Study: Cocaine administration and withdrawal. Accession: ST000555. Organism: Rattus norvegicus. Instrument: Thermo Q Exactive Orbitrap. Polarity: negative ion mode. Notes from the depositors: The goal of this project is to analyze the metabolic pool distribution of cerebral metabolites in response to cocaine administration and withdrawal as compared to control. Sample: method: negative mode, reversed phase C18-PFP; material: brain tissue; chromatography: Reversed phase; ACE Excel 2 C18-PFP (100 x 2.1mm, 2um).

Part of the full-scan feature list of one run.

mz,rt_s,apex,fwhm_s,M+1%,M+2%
879.5,148,6.5e3,2,-,-
261.1,148,5.7e3,4,-,-
275.1,148,1.6e4,2,-,-
468.2,148,7.7e3,2,-,-
578.3,148,7.3e3,2,-,-
549.2,148,6.7e3,3,-,-
457.2,149,7.2e3,2,-,-
446.2,149,1.1e4,2,-,-
227.2,149,1.1e4,2,-,-
273.1,150,1.2e4,2,28,-
915.8,150,9.0e3,3,48,-
417.3,150,9.0e3,2,31,20
657.2,150,5.9e3,3,-,-
297.2,150,5.8e3,2,-,-
658.4,150,5.6e3,3,-,-
690.2,150,5.5e3,5,-,-
410.1,150,1.3e4,2,-,-
885.5,151,8.2e3,2,-,-
833.8,151,5.8e3,6,66,-
351.1,151,1.9e4,2,33,21
450.2,151,1.4e4,2,41,-
245.2,152,8.4e3,2,-,-
965.5,152,6.0e3,2,-,-
954.3,152,7.2e3,3,62,-
370.2,152,6.4e3,2,-,-
126.2,153,2.2e4,2,-,-
549.1,153,6.0e3,4,52,-
221.1,153,1.5e4,2,17,-
578.2,153,5.9e3,3,-,-
661.4,153,5.5e3,4,-,-
214.0,154,1.6e4,2,-,-
144.0,154,1.6e4,2,-,-
427.3,154,7.8e3,4,-,-
576.2,155,2.3e4,4,27,-
389.1,155,9.4e3,3,30,-
729.1,155,8.3e3,2,-,-
284.2,155,5.8e3,2,-,-
598.1,155,5.5e3,3,-,-
478.2,155,5.8e3,5,-,-
618.5,155,5.6e3,3,-,-
